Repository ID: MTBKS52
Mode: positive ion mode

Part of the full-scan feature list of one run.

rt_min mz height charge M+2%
17.58 527.534 1.0e1 - -
17.59 588.552 2.7e1 - -
17.59 613.537 2.3e1 - -
17.59 508.487 2.0e1 - -
17.59 633.607 1.8e1 - -
17.59 147.983 1.3e1 - -
17.60 646.609 4.0e1 - -
17.60 573.520 1.7e1 - -
17.60 518.467 1.6e1 - -
17.60 112.091 1.6e1 - -
17.61 273.163 3.8e1 - -
17.61 577.545 2.8e1 - -
17.61 141.141 2.1e1 - -
17.61 838.817 1.9e1 - -
17.61 462.857 1.5e1 - -
17.61 232.017 1.3e1 - -
17.61 714.740 8.8e0 - -
17.61 551.514 2.1e1 - -
17.61 673.889 1.7e1 - -
17.61 605.896 1.5e1 - -
17.61 480.454 1.5e1 - -
17.62 674.636 3.6e1 - -
17.62 614.566 2.7e1 - -
17.62 217.110 2.7e1 - -
17.62 574.532 2.7e1 - -
17.62 520.470 2.5e1 - -
17.62 512.528 2.0e1 - -
17.62 726.650 1.6e1 - -
17.62 355.280 1.2e1 - -
17.63 702.863 3.0e1 - -
17.63 587.521 2.7e1 - -
17.63 615.558 2.5e1 - -
17.64 605.574 3.6e1 - -
17.64 549.525 2.2e1 - -
17.64 613.526 1.8e1 - -
17.64 393.291 1.3e1 - -
17.65 621.617 4.1e1 - -
17.65 401.934 3.0e1 - -
17.65 535.481 2.4e1 - -
17.66 498.905 4.3e1 - -
17.66 576.556 3.9e1 - -
17.66 603.556 3.7e1 - -
17.66 567.558 3.5e1 - -
17.66 770.843 2.6e1 - -
17.66 683.641 2.0e1 - -
17.66 651.580 1.7e1 - -
17.66 482.469 1.5e1 - -
17.67 619.582 3.5e1 - -
17.67 129.990 3.3e1 - -
17.67 510.497 2.3e1 - -
17.67 653.685 1.8e1 - -
17.67 506.476 1.7e1 - -
17.67 588.528 2.5e1 - -
17.67 537.516 2.0e1 - -
17.67 487.380 1.8e1 - -
17.68 531.439 2.4e1 - -
17.68 586.525 2.4e1 - -
17.68 539.524 2.2e1 - -
17.68 505.453 1.8e1 - -
17.69 561.512 2.8e1 - -
17.69 413.265 2.7e1 - -
17.69 359.239 1.1e1 - -
17.70 591.553 4.1e1 - -
17.70 617.572 3.4e1 - -
17.70 629.565 3.1e1 - -
17.70 569.578 2.3e1 - -
17.70 679.626 2.3e1 - -
17.70 698.654 2.2e1 - -
17.71 469.933 3.5e1 - -
17.71 690.669 3.3e1 - -
17.71 704.685 3.2e1 - -
17.71 536.518 3.1e1 - -
17.71 523.482 2.0e1 - -
17.71 478.437 1.0e1 - -
17.72 573.515 3.1e1 - -
17.72 672.642 2.7e1 - -
17.72 572.510 2.3e1 - -
17.72 651.662 2.3e1 - -
17.72 215.129 2.2e1 - -
17.72 537.919 1.8e1 - -
17.72 486.506 9.1e0 - -
17.72 605.574 4.1e1 - -
17.72 644.613 3.8e1 - -
17.72 666.675 3.6e1 - -
17.72 599.519 2.4e1 - -
17.72 661.653 2.3e1 - -
17.72 539.550 2.0e1 - -
17.73 565.548 3.9e1 - -
17.73 579.561 3.6e1 - -
17.73 641.577 2.4e1 - -
17.73 339.347 1.7e1 - -
17.73 149.935 8.8e0 - -
17.74 574.516 3.1e1 - -
17.74 545.479 2.4e1 - -
17.74 512.506 2.4e1 - -
17.74 543.464 2.1e1 - -
17.74 678.579 2.1e1 - -
17.74 492.452 1.9e1 - -
17.75 621.601 4.3e1 - -
17.75 576.547 3.8e1 - -
